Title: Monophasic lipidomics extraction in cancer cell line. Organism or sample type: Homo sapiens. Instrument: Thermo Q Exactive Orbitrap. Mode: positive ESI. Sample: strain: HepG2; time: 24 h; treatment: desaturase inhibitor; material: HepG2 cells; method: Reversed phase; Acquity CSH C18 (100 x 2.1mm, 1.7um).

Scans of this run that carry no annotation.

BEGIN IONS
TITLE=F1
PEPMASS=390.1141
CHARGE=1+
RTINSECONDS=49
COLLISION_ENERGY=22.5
190.0724 2
244.1192 8
390.1125 100
END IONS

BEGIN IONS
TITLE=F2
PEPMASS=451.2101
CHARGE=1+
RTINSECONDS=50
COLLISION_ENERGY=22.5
60.0558 2
121.8610 2
176.8202 2
195.8922 2
230.2928 2
434.1678 2
451.2090 100
END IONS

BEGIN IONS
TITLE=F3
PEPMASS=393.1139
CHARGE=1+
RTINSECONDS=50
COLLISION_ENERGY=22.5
149.0232 3
150.0273 1
157.1872 1
182.0307 1
212.8522 1
244.1193 1
245.1225 5
278.8183 1
301.1440 1
327.0020 1
393.1126 100
END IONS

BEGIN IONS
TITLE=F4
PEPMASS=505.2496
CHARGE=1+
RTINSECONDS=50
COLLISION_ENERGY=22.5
116.1434 100
END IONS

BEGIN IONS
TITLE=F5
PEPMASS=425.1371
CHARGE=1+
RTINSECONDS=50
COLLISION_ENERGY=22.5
106.9195 5
146.0465 6
300.0536 5
425.1360 100
END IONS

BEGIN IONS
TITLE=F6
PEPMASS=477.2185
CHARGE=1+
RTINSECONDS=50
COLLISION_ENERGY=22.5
88.1121 100
390.1124 52
END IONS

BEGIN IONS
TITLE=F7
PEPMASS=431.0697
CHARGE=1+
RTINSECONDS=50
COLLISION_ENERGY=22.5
174.8966 6
196.8781 9
221.1181 6
311.2947 4
314.7993 5
395.2411 5
420.3213 5
431.0693 100
END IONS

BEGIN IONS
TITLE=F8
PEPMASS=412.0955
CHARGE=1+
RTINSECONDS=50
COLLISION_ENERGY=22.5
155.8461 1
314.0994 1
370.8122 1
412.0945 100
END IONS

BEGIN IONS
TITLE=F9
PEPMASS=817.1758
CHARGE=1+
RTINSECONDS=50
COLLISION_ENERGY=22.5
91.2344 6
428.0687 100
END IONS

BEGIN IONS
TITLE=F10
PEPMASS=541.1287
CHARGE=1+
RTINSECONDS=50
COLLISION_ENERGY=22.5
152.0221 100
428.0682 45
END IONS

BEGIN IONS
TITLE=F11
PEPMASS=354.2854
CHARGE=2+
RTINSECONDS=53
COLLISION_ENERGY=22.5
59.0494 5
87.0440 2
91.2340 6
103.0754 100
119.0704 5
163.1328 5
175.1326 14
337.2584 2
354.2842 2
END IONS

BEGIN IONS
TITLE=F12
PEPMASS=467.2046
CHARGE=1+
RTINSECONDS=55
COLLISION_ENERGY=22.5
51.9115 3
81.0559 2
90.0972 2
129.9800 2
211.1140 2
300.3457 3
467.2046 100
END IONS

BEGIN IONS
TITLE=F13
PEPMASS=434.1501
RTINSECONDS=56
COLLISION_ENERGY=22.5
390.1122 100
END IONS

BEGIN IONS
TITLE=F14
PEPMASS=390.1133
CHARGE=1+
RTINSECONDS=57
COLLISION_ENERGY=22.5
190.0720 2
244.1190 8
390.1125 100
END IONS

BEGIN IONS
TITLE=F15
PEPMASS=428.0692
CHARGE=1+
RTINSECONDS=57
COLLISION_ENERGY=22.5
50.9464 1
52.9334 1
94.0642 1
114.0662 2
159.0604 1
182.0963 2
428.0684 100
END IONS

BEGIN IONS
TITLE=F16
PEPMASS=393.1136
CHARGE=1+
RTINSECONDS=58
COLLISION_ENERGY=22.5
71.0855 2
86.9926 1
149.0236 6
150.0264 3
206.9681 1
245.1218 3
393.1125 100
END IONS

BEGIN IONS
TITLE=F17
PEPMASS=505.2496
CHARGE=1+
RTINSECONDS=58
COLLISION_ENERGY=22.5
114.0658 4
116.1433 100
392.1097 14
END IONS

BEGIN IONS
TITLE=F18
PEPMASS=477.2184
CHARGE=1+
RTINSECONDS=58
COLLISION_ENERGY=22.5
88.1121 100
390.1123 49
END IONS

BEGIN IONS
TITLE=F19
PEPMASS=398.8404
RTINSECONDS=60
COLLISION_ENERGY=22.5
97.0283 8
102.0549 17
136.0618 25
145.0316 3
158.9222 4
163.0427 2
180.9041 13
250.0932 100
264.0896 5
282.8521 7
298.0966 20
300.8625 9
END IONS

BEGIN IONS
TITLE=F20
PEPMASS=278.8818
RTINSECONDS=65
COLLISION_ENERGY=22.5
57.0702 5
149.0234 100
158.9220 2
180.9038 9
205.0858 3
END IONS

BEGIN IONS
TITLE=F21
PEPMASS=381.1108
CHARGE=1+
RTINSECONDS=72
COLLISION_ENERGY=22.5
91.2341 50
102.1276 100
104.6208 10
372.0156 11
END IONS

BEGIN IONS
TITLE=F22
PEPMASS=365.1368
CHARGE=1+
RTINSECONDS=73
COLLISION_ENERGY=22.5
88.1122 3
150.9668 2
181.9274 2
255.2093 2
299.8273 2
300.8485 2
336.8040 2
365.1352 100
END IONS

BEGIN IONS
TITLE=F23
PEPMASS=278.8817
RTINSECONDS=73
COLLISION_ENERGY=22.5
57.0702 5
149.0234 100
158.9218 2
180.9039 8
205.0859 3
END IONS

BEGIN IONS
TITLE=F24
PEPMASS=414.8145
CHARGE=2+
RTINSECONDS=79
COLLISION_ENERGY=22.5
58.3977 4
63.8969 3
70.0443 4
73.1852 4
80.4769 4
88.1120 26
89.8113 3
91.2326 9
136.6904 4
170.4037 4
174.8957 100
196.8779 32
201.4742 4
283.2404 4
298.8260 26
300.8681 5
316.8357 35
417.7320 4
661.5487 4
688.8181 4
END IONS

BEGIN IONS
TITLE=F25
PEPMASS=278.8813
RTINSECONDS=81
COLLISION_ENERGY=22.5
57.0702 7
149.0233 100
180.9038 7
205.0857 3
END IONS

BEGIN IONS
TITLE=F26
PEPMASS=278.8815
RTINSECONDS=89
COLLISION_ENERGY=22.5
57.0702 7
149.0234 100
180.9039 8
205.0859 3
END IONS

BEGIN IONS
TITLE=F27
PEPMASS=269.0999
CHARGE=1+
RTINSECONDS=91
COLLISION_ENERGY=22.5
51.9581 1
55.9787 1
116.1433 21
214.1807 1
269.0992 100
END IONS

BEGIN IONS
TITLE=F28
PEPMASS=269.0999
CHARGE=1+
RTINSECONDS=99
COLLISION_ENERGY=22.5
104.0299 1
116.1433 19
181.9591 1
218.7786 1
251.2013 2
269.0993 100
END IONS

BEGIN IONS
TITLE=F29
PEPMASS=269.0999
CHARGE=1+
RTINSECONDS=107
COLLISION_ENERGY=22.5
116.1434 15
118.0288 1
121.9506 1
135.9827 1
158.1166 1
228.2325 2
269.0993 100
END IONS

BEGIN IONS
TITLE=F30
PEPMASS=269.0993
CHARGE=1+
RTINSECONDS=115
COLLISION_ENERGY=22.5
54.0751 1
87.9322 1
116.1432 17
190.9851 1
269.0992 100
END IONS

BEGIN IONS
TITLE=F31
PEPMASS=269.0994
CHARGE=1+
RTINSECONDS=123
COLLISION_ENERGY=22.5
50.9509 1
86.8890 1
111.0204 1
116.1434 14
119.0980 1
139.9801 1
185.2096 1
231.2772 1
251.1997 1
269.0992 100
END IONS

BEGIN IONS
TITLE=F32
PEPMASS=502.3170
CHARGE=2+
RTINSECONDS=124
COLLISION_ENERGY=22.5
85.0646 3
88.1123 7
91.0542 2
91.2352 9
111.0803 4
133.1011 100
149.0961 28
153.0913 10
171.1012 24
189.1120 34
221.6109 2
275.5396 2
337.2025 9
386.8374 3
404.8454 3
441.2409 3
459.2490 22
485.2905 9
938.8892 2
END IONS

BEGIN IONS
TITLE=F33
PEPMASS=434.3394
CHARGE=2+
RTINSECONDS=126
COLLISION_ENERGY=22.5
66.0753 2
91.2355 6
92.2488 3
94.9889 3
161.8535 2
252.9212 3
254.5466 3
294.8446 3
325.1112 3
392.8232 3
434.3395 100
END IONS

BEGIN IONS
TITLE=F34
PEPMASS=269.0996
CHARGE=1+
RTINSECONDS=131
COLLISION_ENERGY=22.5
116.1432 2
241.0680 1
269.0993 100
END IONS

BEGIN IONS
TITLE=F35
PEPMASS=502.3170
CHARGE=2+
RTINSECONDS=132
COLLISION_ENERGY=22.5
85.0644 3
88.1120 12
91.2314 5
91.2365 10
102.1283 3
108.4192 3
111.0802 3
127.0758 3
128.3070 2
133.1011 100
149.0959 27
153.0911 4
171.1010 22
189.1117 26
337.2018 6
386.8347 3
441.2375 13
444.4657 3
459.2480 48
485.2865 6
893.8367 3
917.6251 3
991.1896 3
END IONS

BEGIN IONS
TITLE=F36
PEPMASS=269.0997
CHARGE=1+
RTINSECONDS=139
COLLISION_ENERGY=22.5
116.1432 5
241.0678 1
269.0992 100
END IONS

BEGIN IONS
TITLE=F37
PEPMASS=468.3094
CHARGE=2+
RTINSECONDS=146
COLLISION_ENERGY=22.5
65.4679 5
65.6135 5
88.1120 10
89.0595 6
91.2328 34
133.0859 9
157.5228 6
166.2598 6
223.2717 6
272.8636 10
283.1750 34
290.8732 12
327.2892 100
468.3087 8
617.3262 7
712.9965 7
END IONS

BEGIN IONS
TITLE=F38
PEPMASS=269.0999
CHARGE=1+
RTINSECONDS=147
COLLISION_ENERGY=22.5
57.9236 1
116.1433 12
124.9901 1
159.0454 1
181.9887 1
225.0513 1
251.2007 1
269.0992 100
END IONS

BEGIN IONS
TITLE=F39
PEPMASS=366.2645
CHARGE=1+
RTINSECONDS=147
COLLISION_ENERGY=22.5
88.1121 100
END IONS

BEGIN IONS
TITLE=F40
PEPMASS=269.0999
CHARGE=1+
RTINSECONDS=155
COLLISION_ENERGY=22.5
92.0549 1
116.1432 13
199.1544 1
214.9501 1
253.8489 1
269.0992 100
END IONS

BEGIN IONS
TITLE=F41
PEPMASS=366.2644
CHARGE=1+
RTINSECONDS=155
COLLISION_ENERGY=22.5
88.1121 100
END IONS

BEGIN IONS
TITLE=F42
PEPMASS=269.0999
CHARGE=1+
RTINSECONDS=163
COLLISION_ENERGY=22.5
56.0074 1
116.1433 12
204.9172 1
213.1647 1
224.9259 1
269.0993 100
END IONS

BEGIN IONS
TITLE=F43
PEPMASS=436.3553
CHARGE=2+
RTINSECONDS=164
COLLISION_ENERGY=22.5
63.9182 1
79.4856 2
91.2341 6
102.1277 3
112.7025 2
112.9672 2
122.3671 2
124.9997 2
126.5716 2
130.0924 2
132.1849 2
147.2670 2
149.0230 3
170.7992 2
181.9750 2
296.8458 2
314.8501 2
319.2567 2
376.8517 2
436.3547 100
529.4327 2
657.1558 2
END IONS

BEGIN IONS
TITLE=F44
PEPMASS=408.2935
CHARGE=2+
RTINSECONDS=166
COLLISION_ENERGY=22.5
66.0714 4
69.0698 5
72.6896 4
81.0699 43
83.0861 5
89.0598 5
91.2320 16
91.2379 8
95.0853 29
107.0856 6
109.1014 22
116.4139 5
121.1012 20
121.6781 4
135.1172 17
136.0428 100
137.1328 8
149.1324 10
163.1484 7
179.7788 4
185.4416 4
195.1230 30
217.1950 6
269.2965 5
331.7747 5
507.8855 4
589.3732 5
791.7753 5
END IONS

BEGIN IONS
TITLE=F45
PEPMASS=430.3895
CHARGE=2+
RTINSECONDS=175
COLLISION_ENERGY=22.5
60.2813 2
60.7501 2
67.3522 2
82.9827 2
88.1122 12
91.2329 9
102.1275 6
114.0674 2
127.3381 2
136.5490 2
144.4445 3
163.2217 2
207.5916 2
234.9069 3
252.9193 21
270.9294 6
271.6934 2
272.8619 3
311.2938 57
332.8841 10
350.8949 13
408.6408 3
430.3889 100
END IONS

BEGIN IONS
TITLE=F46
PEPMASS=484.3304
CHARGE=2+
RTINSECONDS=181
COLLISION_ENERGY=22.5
71.7980 7
72.0666 7
77.3999 7
88.1120 18
91.2323 13
91.2371 9
101.0729 7
102.1280 15
129.9953 7
133.0853 9
152.0500 7
161.2028 9
161.8011 7
167.8090 9
179.0632 8
197.3737 8
209.8592 7
263.3941 8
341.3054 34
342.3083 13
343.3119 100
348.0318 8
395.2066 9
441.2762 7
611.1130 9
647.7077 8
744.1548 9
817.8054 10
END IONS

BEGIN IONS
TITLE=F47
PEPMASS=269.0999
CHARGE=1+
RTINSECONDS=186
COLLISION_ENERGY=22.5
69.9483 1
90.0350 1
116.1434 12
129.0814 1
140.1064 1
204.0931 1
216.0657 1
241.0680 1
269.0992 100
END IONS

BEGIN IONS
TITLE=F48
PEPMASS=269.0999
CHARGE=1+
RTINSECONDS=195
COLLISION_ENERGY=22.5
105.8880 1
112.1169 1
116.1435 10
130.1587 1
269.0991 100
END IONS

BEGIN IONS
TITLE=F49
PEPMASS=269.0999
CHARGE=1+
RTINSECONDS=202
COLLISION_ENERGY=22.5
75.0607 1
116.1434 10
117.1476 1
181.9795 1
220.9113 1
228.2323 1
241.0677 1
269.0992 100
END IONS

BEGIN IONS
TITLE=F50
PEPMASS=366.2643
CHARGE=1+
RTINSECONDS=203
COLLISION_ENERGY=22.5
88.1120 100
END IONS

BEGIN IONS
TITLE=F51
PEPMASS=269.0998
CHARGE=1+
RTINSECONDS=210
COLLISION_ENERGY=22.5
55.0153 1
93.9017 1
94.1211 1
116.1433 10
207.1662 1
241.0667 1
251.2013 1
269.0993 100
END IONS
